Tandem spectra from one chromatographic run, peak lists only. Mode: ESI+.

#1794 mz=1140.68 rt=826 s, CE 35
1081.67 : 100 / 1082.72 : 44 / 1083.70 : 20 / 1084.84 : 10 / 1121.71 : 39 / 1122.76 : 19 / 1123.82 : 5

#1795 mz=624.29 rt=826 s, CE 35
195.17 : 4 / 265.22 : 42 / 324.31 : 4 / 381.33 : 9 / 395.34 : 17 / 413.29 : 56 / 426.88 : 18 / 428.76 : 7 / 444.25 : 9 / 445.05 : 7 / 448.26 : 5 / 450.33 : 6 / 588.67 : 4 / 592.81 : 4 / 593.53 : 9 / 607.36 : 100 / 608.45 : 8

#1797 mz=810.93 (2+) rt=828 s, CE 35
611.87 : 5 / 666.16 : 27 / 666.99 : 6 / 679.89 : 51 / 680.60 : 50 / 681.67 : 6 / 722.71 : 28 / 723.67 : 6 / 727.31 : 4 / 727.94 : 6 / 736.36 : 84 / 737.11 : 100 / 737.99 : 8 / 788.22 : 29 / 789.09 : 6 / 793.25 : 13 / 794.15 : 5 / 994.57 : 7 / 1065.53 : 11 / 1066.64 : 6 / 1164.60 : 32 / 1165.64 : 16 / 1166.59 : 6 / 1221.69 : 14 / 1222.65 : 10

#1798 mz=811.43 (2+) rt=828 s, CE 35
665.84 : 8 / 666.60 : 8 / 680.13 : 52 / 681.11 : 9 / 722.69 : 19 / 728.19 : 5 / 736.68 : 100 / 737.71 : 17 / 788.15 : 19 / 789.21 : 4 / 793.22 : 9 / 1065.56 : 6 / 1164.63 : 20 / 1165.64 : 9 / 1166.67 : 5 / 1221.67 : 8

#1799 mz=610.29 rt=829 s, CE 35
195.16 : 15 / 236.22 : 8 / 365.26 : 12 / 366.26 : 5 / 368.31 : 11 / 397.25 : 100 / 398.32 : 25 / 436.21 : 13 / 448.32 : 96 / 449.31 : 26 / 577.29 : 27 / 578.41 : 9 / 592.36 : 5

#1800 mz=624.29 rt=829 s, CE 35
265.22 : 21 / 363.13 : 5 / 381.17 : 5 / 395.27 : 23 / 411.29 : 7 / 413.38 : 48 / 426.63 : 18 / 428.48 : 5 / 444.56 : 10 / 593.26 : 15 / 607.42 : 100 / 608.52 : 12

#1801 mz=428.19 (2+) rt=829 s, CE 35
172.21 : 4 / 217.21 : 37 / 218.24 : 5 / 245.12 : 21 / 265.15 : 18 / 266.31 : 6 / 271.45 : 5 / 369.12 : 5 / 496.21 : 5 / 611.29 : 100 / 612.27 : 27 / 626.27 : 7 / 724.15 : 12 / 725.38 : 6

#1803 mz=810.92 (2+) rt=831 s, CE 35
666.14 : 20 / 680.08 : 73 / 681.06 : 18 / 722.64 : 15 / 723.52 : 5 / 727.80 : 7 / 736.67 : 100 / 737.64 : 23 / 788.24 : 23 / 792.87 : 4 / 793.49 : 4 / 794.24 : 4 / 994.51 : 6 / 1065.64 : 7 / 1066.59 : 5 / 1164.64 : 21 / 1165.65 : 13 / 1166.56 : 5 / 1221.71 : 11 / 1222.79 : 5

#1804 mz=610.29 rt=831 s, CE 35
195.09 : 19 / 236.20 : 8 / 365.29 : 15 / 366.36 : 4 / 368.26 : 10 / 395.28 : 4 / 396.55 : 11 / 397.30 : 94 / 398.29 : 28 / 399.38 : 5 / 436.36 : 12 / 448.27 : 100 / 449.29 : 26 / 577.30 : 26 / 578.37 : 9

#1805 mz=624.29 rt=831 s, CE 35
247.21 : 5 / 265.20 : 54 / 381.41 : 7 / 395.28 : 12 / 409.40 : 5 / 412.67 : 4 / 413.45 : 38 / 426.09 : 6 / 426.93 : 24 / 444.33 : 10 / 444.98 : 11 / 589.12 : 6 / 593.41 : 12 / 607.31 : 100 / 608.42 : 6

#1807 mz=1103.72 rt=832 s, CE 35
339.26 : 4 / 485.39 : 11 / 486.39 : 13 / 504.42 : 6 / 607.39 : 15 / 647.33 : 21 / 648.29 : 8 / 665.33 : 100 / 666.34 : 33 / 667.38 : 6 / 834.51 : 5 / 891.41 : 5 / 892.51 : 11 / 893.43 : 5 / 1043.44 : 34 / 1044.57 : 24 / 1045.52 : 6 / 1083.63 : 14 / 1084.73 : 12 / 1085.75 : 6

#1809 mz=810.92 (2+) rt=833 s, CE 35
308.28 : 4 / 456.30 : 5 / 665.89 : 10 / 666.69 : 14 / 680.10 : 70 / 681.14 : 17 / 722.63 : 15 / 723.62 : 5 / 727.74 : 6 / 736.70 : 100 / 737.56 : 24 / 788.28 : 22 / 793.08 : 5 / 794.03 : 9 / 994.51 : 4 / 1065.49 : 10 / 1066.62 : 6 / 1164.60 : 19 / 1165.62 : 12 / 1221.74 : 11 / 1222.67 : 6

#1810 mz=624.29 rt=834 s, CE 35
247.21 : 12 / 265.20 : 100 / 381.33 : 9 / 395.42 : 13 / 409.02 : 5 / 411.23 : 10 / 413.27 : 56 / 426.15 : 7 / 426.83 : 47 / 444.05 : 5 / 444.75 : 28 / 570.94 : 5 / 589.05 : 5 / 593.42 : 10 / 606.80 : 30 / 607.49 : 88 / 608.37 : 4

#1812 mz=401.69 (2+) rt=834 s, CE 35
116.13 : 9 / 170.23 : 6 / 299.24 : 4 / 316.15 : 7 / 384.61 : 100 / 385.44 : 26 / 392.85 : 5 / 393.47 : 21 / 487.31 : 16 / 488.38 : 4 / 616.30 : 8 / 670.36 : 29 / 671.31 : 19 / 672.35 : 8 / 687.30 : 31 / 688.35 : 10

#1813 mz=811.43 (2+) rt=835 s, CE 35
308.30 : 5 / 666.21 : 29 / 667.13 : 4 / 680.12 : 85 / 681.12 : 17 / 722.74 : 22 / 723.67 : 5 / 727.85 : 8 / 736.43 : 93 / 737.14 : 100 / 738.04 : 9 / 788.17 : 23 / 789.13 : 6 / 793.29 : 9 / 794.04 : 9 / 994.54 : 6 / 1065.62 : 12 / 1066.66 : 7 / 1164.68 : 27 / 1165.69 : 14 / 1166.70 : 5 / 1221.67 : 15 / 1222.75 : 7

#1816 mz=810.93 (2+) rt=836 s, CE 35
308.31 : 4 / 665.82 : 16 / 666.58 : 13 / 680.13 : 89 / 681.11 : 16 / 722.66 : 26 / 727.42 : 5 / 728.19 : 8 / 736.41 : 100 / 737.12 : 78 / 738.01 : 7 / 788.13 : 19 / 789.03 : 9 / 793.22 : 9 / 994.57 : 7 / 1065.49 : 13 / 1066.60 : 9 / 1164.66 : 25 / 1165.61 : 13 / 1166.61 : 6 / 1221.57 : 13 / 1222.62 : 11

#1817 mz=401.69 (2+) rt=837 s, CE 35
116.13 : 9 / 170.25 : 7 / 299.05 : 4 / 316.22 : 8 / 384.55 : 100 / 385.43 : 31 / 393.23 : 23 / 487.29 : 17 / 488.36 : 4 / 616.28 : 8 / 670.27 : 26 / 671.32 : 25 / 672.35 : 10 / 687.36 : 31 / 688.42 : 14

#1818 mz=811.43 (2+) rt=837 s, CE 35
308.34 : 5 / 665.89 : 11 / 666.64 : 12 / 680.19 : 89 / 681.07 : 17 / 722.71 : 23 / 727.81 : 11 / 736.36 : 91 / 737.11 : 100 / 738.11 : 8 / 788.25 : 26 / 789.41 : 5 / 793.00 : 5 / 793.64 : 14 / 994.69 : 7 / 1065.70 : 11 / 1066.51 : 5 / 1164.66 : 30 / 1165.67 : 20 / 1166.74 : 5 / 1221.66 : 11 / 1222.70 : 8 / 1223.65 : 4

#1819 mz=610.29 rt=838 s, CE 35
195.10 : 16 / 236.15 : 6 / 365.27 : 11 / 366.33 : 4 / 368.32 : 10 / 396.46 : 8 / 397.36 : 97 / 398.33 : 25 / 399.40 : 4 / 436.20 : 14 / 448.22 : 100 / 449.24 : 24 / 450.17 : 5 / 577.32 : 25 / 578.34 : 9

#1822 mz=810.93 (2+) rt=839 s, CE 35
665.96 : 12 / 666.69 : 9 / 679.89 : 44 / 680.62 : 38 / 722.77 : 17 / 727.69 : 8 / 736.69 : 100 / 737.63 : 15 / 788.22 : 19 / 789.30 : 6 / 793.33 : 8 / 994.58 : 4 / 1065.65 : 8 / 1066.74 : 5 / 1164.66 : 24 / 1165.70 : 15 / 1166.66 : 6 / 1221.68 : 10 / 1222.74 : 5

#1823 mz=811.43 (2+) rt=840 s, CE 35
666.16 : 16 / 680.12 : 53 / 681.05 : 19 / 722.65 : 17 / 727.71 : 7 / 736.66 : 100 / 737.55 : 20 / 787.91 : 9 / 788.68 : 5 / 793.70 : 10 / 994.54 : 5 / 1065.52 : 11 / 1066.62 : 4 / 1164.65 : 22 / 1165.67 : 9 / 1221.65 : 10 / 1222.61 : 7

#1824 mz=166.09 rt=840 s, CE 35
120.09 : 100 / 121.11 : 9 / 149.12 : 5

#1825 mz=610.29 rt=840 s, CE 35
195.21 : 13 / 236.21 : 8 / 365.33 : 12 / 366.29 : 5 / 368.26 : 9 / 396.53 : 8 / 397.31 : 97 / 398.28 : 25 / 436.29 : 12 / 448.22 : 100 / 449.26 : 21 / 577.34 : 26 / 578.41 : 7

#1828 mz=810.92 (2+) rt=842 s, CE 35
666.21 : 16 / 680.11 : 56 / 681.12 : 10 / 722.66 : 17 / 727.75 : 7 / 736.67 : 100 / 737.64 : 18 / 787.91 : 9 / 788.60 : 10 / 793.19 : 8 / 794.11 : 4 / 1065.62 : 7 / 1066.68 : 4 / 1164.71 : 23 / 1165.71 : 12 / 1166.63 : 6 / 1221.69 : 9 / 1222.63 : 7

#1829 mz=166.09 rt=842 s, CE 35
120.09 : 100 / 121.09 : 10 / 149.07 : 5

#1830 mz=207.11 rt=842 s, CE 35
89.11 : 24 / 133.19 : 39 / 145.15 : 30 / 149.09 : 4 / 151.11 : 100 / 152.12 : 5 / 161.09 : 6 / 188.01 : 5 / 189.13 : 6

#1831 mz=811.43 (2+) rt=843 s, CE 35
666.10 : 14 / 679.84 : 34 / 680.58 : 34 / 722.70 : 16 / 727.71 : 5 / 736.64 : 100 / 737.62 : 24 / 788.18 : 15 / 793.23 : 7 / 794.19 : 5 / 1065.46 : 11 / 1164.63 : 17 / 1165.65 : 11 / 1221.69 : 8 / 1222.76 : 6

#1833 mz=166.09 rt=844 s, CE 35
120.12 : 100 / 121.12 : 8 / 149.09 : 5

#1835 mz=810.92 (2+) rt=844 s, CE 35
665.95 : 13 / 666.72 : 10 / 680.11 : 61 / 681.01 : 14 / 722.75 : 16 / 727.87 : 8 / 736.65 : 100 / 737.61 : 20 / 788.22 : 20 / 789.13 : 4 / 793.62 : 11 / 1065.62 : 7 / 1066.56 : 5 / 1164.71 : 18 / 1165.65 : 10 / 1166.79 : 4 / 1221.67 : 8 / 1222.61 : 6

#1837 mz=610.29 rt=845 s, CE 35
195.10 : 14 / 236.26 : 6 / 365.32 : 11 / 366.31 : 5 / 368.29 : 10 / 397.26 : 100 / 398.31 : 24 / 436.23 : 11 / 448.29 : 86 / 449.29 : 18 / 577.30 : 21 / 578.40 : 7

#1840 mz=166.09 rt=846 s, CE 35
120.08 : 100 / 121.10 : 9 / 149.10 : 5

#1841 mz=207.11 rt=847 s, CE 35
89.15 : 28 / 101.17 : 6 / 133.15 : 51 / 145.22 : 32 / 151.10 : 100 / 161.19 : 15 / 188.25 : 5 / 189.17 : 8 / 198.58 : 4

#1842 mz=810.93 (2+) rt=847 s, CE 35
666.09 : 16 / 680.07 : 59 / 681.03 : 11 / 722.45 : 8 / 723.20 : 11 / 736.64 : 100 / 737.66 : 22 / 788.19 : 17 / 793.56 : 6 / 1065.57 : 7 / 1066.56 : 5 / 1164.63 : 16 / 1165.60 : 10 / 1166.67 : 4 / 1221.72 : 8 / 1222.68 : 4

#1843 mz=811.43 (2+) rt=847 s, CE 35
665.87 : 17 / 666.58 : 22 / 680.16 : 90 / 681.04 : 16 / 722.69 : 31 / 723.62 : 6 / 727.85 : 9 / 736.45 : 96 / 737.15 : 100 / 737.98 : 13 / 738.99 : 4 / 788.21 : 30 / 789.08 : 8 / 793.32 : 17 / 794.14 : 7 / 994.61 : 7 / 995.64 : 6 / 1065.48 : 16 / 1066.60 : 10 / 1164.63 : 34 / 1165.63 : 21 / 1166.65 : 7 / 1221.69 : 13 / 1222.73 : 6 / 1223.56 : 5

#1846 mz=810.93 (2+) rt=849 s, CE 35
308.21 : 4 / 665.88 : 14 / 666.60 : 17 / 680.16 : 100 / 681.14 : 19 / 722.68 : 30 / 723.58 : 4 / 728.22 : 7 / 736.45 : 83 / 737.15 : 94 / 738.08 : 6 / 788.16 : 28 / 789.11 : 8 / 793.24 : 9 / 793.92 : 6 / 994.61 : 5 / 995.59 : 4 / 1065.61 : 12 / 1066.57 : 5 / 1164.59 : 29 / 1165.60 : 18 / 1166.59 : 5 / 1221.69 : 12 / 1222.68 : 8

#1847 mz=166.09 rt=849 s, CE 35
120.09 : 100 / 121.18 : 9 / 149.09 : 5

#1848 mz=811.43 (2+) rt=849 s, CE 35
666.14 : 17 / 667.10 : 4 / 679.84 : 29 / 680.57 : 35 / 681.55 : 5 / 722.41 : 8 / 723.19 : 9 / 727.71 : 7 / 736.68 : 100 / 737.57 : 14 / 738.18 : 6 / 788.23 : 18 / 789.06 : 4 / 793.20 : 6 / 793.96 : 4 / 1065.64 : 8 / 1066.65 : 5 / 1164.59 : 19 / 1165.63 : 9 / 1221.75 : 7 / 1222.69 : 5

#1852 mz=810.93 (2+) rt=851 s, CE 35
666.10 : 13 / 680.11 : 57 / 681.15 : 13 / 722.52 : 13 / 723.45 : 5 / 727.73 : 7 / 736.67 : 100 / 737.48 : 17 / 788.26 : 13 / 793.27 : 9 / 1065.54 : 6 / 1066.53 : 7 / 1164.62 : 21 / 1165.57 : 13 / 1166.74 : 4 / 1221.59 : 8 / 1222.69 : 7

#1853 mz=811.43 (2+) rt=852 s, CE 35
666.09 : 21 / 667.22 : 5 / 679.95 : 58 / 680.61 : 47 / 681.47 : 7 / 722.70 : 27 / 723.72 : 5 / 727.80 : 10 / 736.45 : 100 / 737.16 : 88 / 738.17 : 9 / 788.19 : 23 / 789.12 : 6 / 792.83 : 4 / 793.49 : 7 / 994.55 : 8 / 1065.57 : 11 / 1066.59 : 8 / 1164.62 : 29 / 1165.64 : 17 / 1166.62 : 5 / 1221.71 : 13 / 1222.62 : 9

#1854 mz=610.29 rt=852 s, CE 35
195.23 : 17 / 236.27 : 7 / 365.29 : 10 / 366.30 : 5 / 368.32 : 7 / 397.29 : 100 / 398.36 : 22 / 436.41 : 11 / 448.29 : 98 / 449.31 : 24 / 450.22 : 6 / 577.33 : 27 / 578.34 : 8

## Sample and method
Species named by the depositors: Glycine max
Mass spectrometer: LTQ-FT (Thermo Fisher Scientific)
This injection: cultivar: Kamogawashichiri; tissue: green seed; organism: Glycine max
Study: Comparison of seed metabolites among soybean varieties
